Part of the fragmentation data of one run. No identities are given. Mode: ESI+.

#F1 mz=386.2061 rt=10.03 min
m/z          intensità
369.240      38
368.304      37
350.200      4
341.259      100
330.101      5
323.376      7
293.062      8
289.300      3
276.969      4
254.210      3
228.116      3
213.103      3
199.090      3
186.148      4
185.110      19
162.133      3
160.943      4
139.179      3

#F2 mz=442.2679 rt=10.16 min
m/z          intensità
425.378      93
424.370      100
410.287      27
397.179      98
396.329      26
382.220      39
380.244      18
379.287      74
378.382      17
370.398      20
360.250      64
357.279      19
338.761      15
337.311      23
324.232      14
323.267      73
284.325      15
270.179      14

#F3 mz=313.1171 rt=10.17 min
m/z          intensità
296.177      49
295.132      62
271.229      3
268.280      6
256.987      100
242.952      3
241.168      6
239.231      7
231.101      4
227.008      2
205.002      21
183.231      12
174.956      28
171.147      3
129.053      6

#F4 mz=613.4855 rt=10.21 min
m/z          intensità
602.001      4
596.285      14
595.460      100
580.313      4
578.448      4
577.493      58
572.450      4
569.294      3
527.284      12
523.373      4
509.216      3
495.455      3
358.042      35
357.117      37
356.132      20
355.111      15
318.246      4
201.070      3

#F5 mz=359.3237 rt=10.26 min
m/z          intensità
342.175      4
341.177      18
327.274      3
314.177      100
313.108      7
296.310      15
291.211      2
278.194      8
246.217      2
233.070      2

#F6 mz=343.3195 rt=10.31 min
m/z          intensità
327.042      13
326.109      53
325.300      100
299.211      10
298.323      33
294.049      17
284.688      11
280.195      9
278.284      12
271.313      18
259.276      9
242.889      9
234.292      9
224.964      6
219.035      8
211.109      30
204.974      6
198.154      7

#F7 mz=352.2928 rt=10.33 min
m/z          intensità
335.262      10
334.102      34
316.214      10
307.264      16
299.282      4
296.250      8
294.192      100
289.214      17
267.044      5
265.230      5
255.203      6
250.992      10
210.083      8
197.952      8
196.042      8
194.187      7
192.061      5
148.828      4

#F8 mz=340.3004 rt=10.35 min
m/z          intensità
338.206      93
323.225      3
322.210      100
316.225      12
269.136      3
246.146      5
240.133      54
228.133      10
206.115      5
194.115      3

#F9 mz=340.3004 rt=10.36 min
m/z          intensità
338.261      18
324.989      3
322.189      100
268.225      3
240.130      23
228.118      5

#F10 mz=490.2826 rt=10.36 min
m/z          intensità
445.285      29
384.133      20
337.324      20
320.257      30
289.144      18
274.702      18
195.035      98
194.115      100
184.072      45
155.821      18
149.914      21
106.885      22
104.107      29
92.109       17

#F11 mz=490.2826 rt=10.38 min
m/z          intensità
473.436      46
472.707      16
472.011      100
445.306      73
443.860      12
435.262      12
433.355      8
427.333      31
413.050      9
404.650      19
393.267      11
320.167      14
319.360      12
318.290      20
281.041      8
195.058      29
194.119      27
104.109      9

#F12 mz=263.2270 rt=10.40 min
m/z          intensità
245.256      100
243.188      8
235.148      7
179.117      6
178.208      6
175.181      15
164.094      10
163.083      10
154.109      5
152.103      5
151.103      9
150.172      5
147.106      6
145.106      5
137.083      5
136.172      4
117.943      4
113.104      6

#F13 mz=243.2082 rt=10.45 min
m/z          intensità
215.145      45
201.108      43
187.093      80
175.176      21
174.057      4
173.099      100
163.131      5
161.150      53
159.076      35
149.078      12
147.061      25
145.118      36
135.084      15
133.025      9
131.115      16
123.147      4
121.127      12
119.045      8

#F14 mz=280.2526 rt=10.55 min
m/z          intensità
263.179      100
262.206      14
245.196      39
244.207      4
243.183      5
224.176      4
184.104      3
179.126      3
171.178      2
165.165      3
164.134      3

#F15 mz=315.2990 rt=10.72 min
m/z          intensità
297.341      41
273.115      39
271.307      39
268.150      19
262.214      17
259.220      25
253.125      66
242.920      49
237.113      21
230.930      19
218.108      13
193.064      100
189.101      53
167.071      24
133.088      16
125.063      27
105.050      18
71.080       27

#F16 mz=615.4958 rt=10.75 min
m/z          intensità
597.469      27
579.458      100
528.216      69
527.208      8
510.209      15
475.236      7
435.335      6
419.721      6
342.227      6
320.225      42
320.128      6
319.226      9
302.215      14
234.762      7
168.824      4
133.831      6
128.954      8
91.066       5

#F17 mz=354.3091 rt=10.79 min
m/z          intensità
339.098      12
337.150      41
336.345      36
318.263      29
311.109      9
309.126      35
296.310      18
295.215      18
287.294      28
284.238      17
282.095      35
266.894      12
266.124      14
223.865      17
205.170      10
175.057      100
110.031      11
103.055      72

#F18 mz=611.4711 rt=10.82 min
m/z          intensità
415.043      8
401.985      17
356.069      100
355.069      60
344.974      8
300.065      20
299.060      23
286.010      40
285.009      52
282.052      18
281.051      19
240.091      7
239.094      19
222.084      19
221.083      51
201.135      8
149.044      34
128.953      14

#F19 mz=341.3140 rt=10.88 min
m/z          intensità
325.273      11
324.236      22
297.209      4
294.236      5
279.176      100
278.167      13
270.291      2

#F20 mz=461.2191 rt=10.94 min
m/z          intensità
461.221      100
444.345      1
405.158      20
353.187      55
297.125      6
241.062      4
165.031      12
164.920      2
128.953      4
109.041      2

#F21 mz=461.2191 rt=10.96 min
m/z          intensità
444.365      26
443.330      28
429.288      7
428.003      3
425.419      3
417.087      3
416.348      8
415.227      3
405.180      100
401.386      6
399.280      3
387.244      3
379.325      2
353.199      87
349.182      4
297.014      5
267.200      2
164.986      4

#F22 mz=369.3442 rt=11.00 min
m/z          intensità
328.080      12
327.077      100
313.121      12
263.906      4
227.046      14
207.972      3
181.892      3
178.175      3
152.092      4
149.043      5
146.896      3
133.157      3
127.128      3

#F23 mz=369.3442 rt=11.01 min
m/z          intensità
352.302      15
351.214      60
337.278      9
333.195      10
327.192      86
324.173      49
323.181      15
313.139      100
310.992      6
309.202      6
297.224      7
296.315      30
283.036      12
279.024      8
278.148      11
257.065      9
243.218      6
226.911      23

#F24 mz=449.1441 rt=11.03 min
m/z          intensità
449.148      100
432.347      6
415.320      5
414.337      6
393.085      65
337.023      26
260.992      44
147.116      7

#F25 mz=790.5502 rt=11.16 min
m/z          intensità
773.624      100
773.020      12
747.843      8
746.767      4
708.393      4
696.573      4
692.905      8
657.624      5
649.571      14
605.639      83
495.285      4
465.545      5
464.539      6
407.374      6
369.877      4
349.297      7
233.148      6
175.106      5

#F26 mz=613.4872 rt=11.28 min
m/z          intensità
527.212      100
509.203      21
391.288      4
358.069      14
357.065      16
356.068      11
320.248      6
301.056      4
264.146      4
245.957      4
220.224      4
138.026      5
128.953      10
92.896       4

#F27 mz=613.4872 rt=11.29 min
m/z          intensità
601.512      15
596.211      37
595.363      63
580.210      27
570.029      13
555.342      17
528.384      9
527.204      82
523.487      10
509.177      15
358.080      94
357.087      100
356.069      59
355.103      18
348.003      7
318.256      26
268.120      7
222.951      7

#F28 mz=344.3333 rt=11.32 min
m/z          intensità
342.228      11
288.070      100
287.067      33
284.112      58
284.070      4
284.054      4
283.105      6
258.062      6
255.231      22
228.049      66
227.046      46
196.963      6
194.990      5
176.017      12
175.015      32
128.953      8

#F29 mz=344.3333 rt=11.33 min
m/z          intensità
327.253      29
326.292      91
314.218      9
309.358      3
299.975      3
299.214      19
296.306      3
288.090      46
287.012      27
284.192      5
281.945      16
281.259      100
273.270      5
259.070      6
244.194      6
243.188      3
231.732      5
155.068      3

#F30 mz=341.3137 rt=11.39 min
m/z          intensità
324.186      15
323.264      43
296.192      8
293.262      10
281.185      3
278.222      100
269.268      22

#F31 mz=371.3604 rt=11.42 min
m/z          intensità
355.037      16
353.382      7
329.117      3
326.317      5
315.123      100
280.267      3
259.171      47
241.050      12
172.180      7
146.978      10
128.965      14
110.983      2

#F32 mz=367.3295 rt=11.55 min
m/z          intensità
350.414      4
349.801      3
349.145      21
340.158      2
322.342      4
321.291      7
311.290      3
309.127      7
307.086      3
304.314      3
295.305      13
294.209      100
291.053      3
233.159      3
225.216      3
175.068      2
171.071      2
159.167      2

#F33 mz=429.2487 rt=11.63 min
m/z          intensità
359.027      10
341.017      6
233.084      4
208.952      20
149.045      5
98.984       100

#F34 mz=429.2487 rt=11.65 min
m/z          intensità
411.301      8
397.324      2
384.249      2
340.893      11
318.840      100
208.914      11

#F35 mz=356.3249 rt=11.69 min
m/z          intensità
339.307      100
338.292      61
326.104      7
322.308      14
320.163      22
318.316      84
311.023      75
293.242      22
280.890      13
275.023      11
268.217      10
256.179      16
233.189      7
226.009      12
213.173      7
195.164      7
193.012      8
191.156      8

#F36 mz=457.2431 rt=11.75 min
m/z          intensità
440.301      27
439.244      100
413.206      10
412.287      39
411.380      16
399.227      22
397.138      11
396.474      8
375.411      8
372.438      20
352.302      7
315.325      12
309.294      6
298.344      33
265.101      11
259.288      7
157.112      8
156.137      40

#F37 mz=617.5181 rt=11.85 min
m/z          intensità
614.389      7
608.848      48
600.447      24
599.535      100
581.613      60
573.341      11
559.533      16
557.284      10
554.269      14
553.384      10
537.629      7
532.089      30
530.322      42
529.190      20
476.512      7
405.744      7
368.334      10
320.362      20

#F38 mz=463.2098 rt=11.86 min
m/z          intensità
446.368      23
417.279      11
353.421      10
242.149      12
233.083      22
201.160      13
184.133      15
164.920      55
128.953      100

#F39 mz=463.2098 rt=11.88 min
m/z          intensità
454.651      26
446.284      100
445.342      83
444.183      13
418.992      11
418.287      65
417.305      23
407.194      14
405.228      17
403.215      17
400.333      18
378.231      12
375.283      9
374.353      8
371.002      8
358.337      16
233.032      12
129.027      9

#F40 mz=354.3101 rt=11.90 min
m/z          intensità
337.259      25
336.202      18
326.876      2
319.058      8
318.220      100
316.394      3
296.284      6
294.351      4
291.308      10
282.248      7
281.165      5
267.118      5
226.099      3
209.023      3
184.142      2
175.090      17
171.147      8
103.020      27

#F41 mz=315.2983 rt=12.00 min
m/z          intensità
297.184      6
285.122      2
270.241      3
269.190      3
259.072      35
241.062      3
235.205      3
231.077      50
229.062      4
175.015      100

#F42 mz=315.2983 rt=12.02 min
m/z          intensità
297.204      15
271.337      3
270.212      100
269.214      3
259.050      12
231.119      7
229.158      2
175.028      9

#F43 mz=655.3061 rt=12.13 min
m/z          intensità
655.315      61
599.252      100
543.189      53
487.128      3
369.181      23
313.119      9
283.109      4

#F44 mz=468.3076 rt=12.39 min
m/z          intensità
451.299      20
450.232      99
432.057      3
423.378      24
410.874      2
405.275      4
183.972      100

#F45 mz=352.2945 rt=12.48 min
m/z          intensità
305.254      5
278.089      100
277.084      21
275.862      3
270.242      7
261.222      4
260.077      6
250.092      5
241.858      4
194.067      23
193.064      10
190.009      3
173.087      3
145.965      3
130.087      4
123.973      3
109.102      4

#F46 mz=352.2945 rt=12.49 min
m/z          intensità
335.128      18
334.113      21
315.937      9
302.374      5
296.093      17
295.286      8
282.078      7
278.062      100
277.183      24
271.089      6
263.251      5
255.062      4
254.312      9
252.252      19
241.074      5
198.107      5
190.091      5
139.127      4

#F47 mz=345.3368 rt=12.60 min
m/z          intensità
313.224      100
307.940      12
298.209      13
275.300      10
246.146      74
233.088      14
172.133      20
157.128      9

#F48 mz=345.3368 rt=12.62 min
m/z          intensità
328.246      11
327.190      53
304.182      10
298.283      15
287.036      9
282.309      100
281.311      57
268.891      12
249.269      8
246.095      12
235.123      39
233.193      18
232.133      8
231.216      32
229.232      20
221.020      12
219.266      9
107.022      11

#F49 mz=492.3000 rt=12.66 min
m/z          intensità
483.861      3
475.400      12
474.442      31
456.382      4
448.179      3
447.362      31
446.535      3
433.335      4
429.072      10
362.268      2
355.330      2
339.208      4
321.280      13
320.230      9
279.209      4
195.074      100
194.155      4
183.978      4

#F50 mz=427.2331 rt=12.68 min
m/z          intensità
410.332      4
409.352      9
381.337      3
342.232      21
287.186      24
269.149      100
141.181      3
128.940      21
111.114      5

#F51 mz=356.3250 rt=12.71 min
m/z          intensità
339.355      29
318.310      19
311.238      100
300.132      26
298.241      17
296.143      35
293.141      18
284.345      14
280.210      16
271.155      15
260.253      13
256.307      19
249.091      19
248.078      17
238.246      23
211.129      17
199.061      16
155.092      16

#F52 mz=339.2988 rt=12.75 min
m/z          intensità
332.894      5
321.166      51
312.186      10
303.090      27
291.758      11
283.148      100
279.213      41
273.202      44
267.275      25
249.970      6
233.211      10
227.228      15
209.961      5
181.136      7
179.197      10
148.987      19

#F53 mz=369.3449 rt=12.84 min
m/z          intensità
369.349      17
327.077      100
318.832      2
313.122      3
310.271      3
280.895      2
246.956      3
240.109      3
225.271      3
215.076      2
205.139      2
181.025      6
177.079      2
159.945      3
149.044      3
140.043      2
90.861       2

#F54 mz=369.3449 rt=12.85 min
m/z          intensità
352.420      6
351.307      52
333.109      4
327.016      59
324.183      79
323.314      12
313.068      16
310.179      4
309.144      7
306.168      5
296.353      100
295.718      5
293.187      12
292.222      8
287.135      7
281.075      12
233.124      5
229.191      5

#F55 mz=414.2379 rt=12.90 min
m/z          intensità
412.354      5
397.365      22
396.243      100
395.289      6
379.185      4
370.039      7
369.247      71
358.269      24
354.106      41
352.213      24
351.345      45
336.246      65
313.174      12
309.121      6
270.238      8
269.224      8
256.158      10
197.192      4

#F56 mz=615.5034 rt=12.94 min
m/z          intensità
598.434      22
597.442      41
570.326      8
557.563      13
552.321      8
544.889      12
539.431      14
530.253      27
528.298      73
527.292      29
517.190      10
510.294      100
469.312      8
416.403      8
360.157      13
318.362      8
292.237      9
181.121      11

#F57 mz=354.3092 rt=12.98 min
m/z          intensità
337.252      49
336.341      46
326.326      5
318.229      100
309.238      47
296.261      85
285.182      11
281.151      10
280.235      15
267.001      21
242.744      5
227.750      5
211.140      8
186.138      6
175.193      63
172.011      6
145.118      4
103.026      78

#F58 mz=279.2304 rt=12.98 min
m/z          intensità
261.271      100
243.217      23
233.111      9
223.174      8
209.051      9
205.064      24
201.011      7
179.060      7
173.097      9
163.032      16
151.150      11
149.084      20
141.007      29
137.052      7
133.060      9
123.103      15
121.034      16
109.136      8

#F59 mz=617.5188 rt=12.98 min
m/z          intensità
599.503      3
581.487      15
570.580      3
557.544      3
478.343      3
464.221      2
378.235      3
338.253      4
320.242      100
302.232      21
292.091      3
253.318      2
248.911      3
210.766      3
180.958      3
163.040      3
125.940      2
120.867      3

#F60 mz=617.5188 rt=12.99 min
m/z          intensità
615.404      2
600.496      4
599.532      100
581.602      90
559.409      2
437.273      2
320.302      10
302.307      2

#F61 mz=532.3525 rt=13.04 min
m/z          intensità
532.355      5
487.296      29
431.234      83
375.171      100
319.108      4

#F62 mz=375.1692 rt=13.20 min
m/z          intensità
375.171      58
319.109      100
263.046      50

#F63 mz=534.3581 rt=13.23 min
m/z          intensità
534.357      9
489.303      47
488.301      6
433.240      100
432.237      49
431.236      4
377.177      93
376.174      71
375.171      14
321.115      2
320.111      3
263.036      3

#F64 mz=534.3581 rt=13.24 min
m/z          intensità
489.985      3
489.320      100
488.518      22
487.750      3
433.254      18
432.277      9

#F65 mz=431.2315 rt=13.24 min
m/z          intensità
375.171      100
319.109      55
263.047      11
233.083      5
210.950      8
208.952      19
98.984       98

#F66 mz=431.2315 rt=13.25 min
m/z          intensità
413.292      3
375.126      100
320.837      29
318.868      17
208.903      3

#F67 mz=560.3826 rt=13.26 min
m/z          intensità
560.385      66
544.355      82
543.254      100
526.538      50
525.409      89
517.035      17
516.338      63
515.447      60
503.385      50
501.310      48
498.404      18
493.224      24
478.267      16
476.146      42
462.400      24
442.969      21
420.202      24
266.273      18

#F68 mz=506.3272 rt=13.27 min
m/z          intensità
489.298      10
488.254      5
433.239      46
432.236      15
407.284      4
387.941      4
377.177      100
376.174      74
375.170      14
321.111      7
320.110      7
211.098      4
186.915      5
164.919      6
128.953      25
124.130      4
108.044      8

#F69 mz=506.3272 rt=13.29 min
m/z          intensità
489.435      100
488.251      25
455.002      3
428.332      3
423.282      2
420.797      5
394.254      3
386.435      17
350.143      4
337.069      4
317.679      3
303.237      4
282.057      8
216.014      4
155.046      11
128.942      2

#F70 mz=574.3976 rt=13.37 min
m/z          intensità
556.440      64
555.609      21
542.410      19
539.217      9
533.269      17
529.366      55
525.666      7
516.388      41
511.329      10
510.701      11
489.119      19
487.319      100
486.286      10
451.353      11
433.330      10
431.296      16
403.371      10
389.400      43

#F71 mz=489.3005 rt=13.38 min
m/z          intensità
471.384      4
433.259      100
432.314      22
430.914      2
377.235      6
376.233      11
375.162      6

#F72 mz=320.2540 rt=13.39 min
m/z          intensità
303.251      5
302.247      14
264.049      100
263.046      32

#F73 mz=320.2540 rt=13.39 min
m/z          intensità
303.086      18
302.256      6
291.348      3
264.919      5
264.003      100
263.067      44
240.004      3
207.007      4

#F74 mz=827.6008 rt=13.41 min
m/z          intensità
810.426      25
809.385      23
783.895      8
768.754      11
742.629      20
741.559      8
740.357      8
628.593      6
578.879      8
532.374      23
531.280      10
509.295      16
452.159      7
437.262      7
408.861      12
379.221      5
341.228      100
319.206      9

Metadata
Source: Mus musculus
Acquired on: LTQ Orbitrap Velos
Material: brain cortex
Time: 1 days
Treatment: wild-type West Nile virus
Extract: MPLEx chloroform/methanol, lipid phase
Strain: C57BL/6J
Method: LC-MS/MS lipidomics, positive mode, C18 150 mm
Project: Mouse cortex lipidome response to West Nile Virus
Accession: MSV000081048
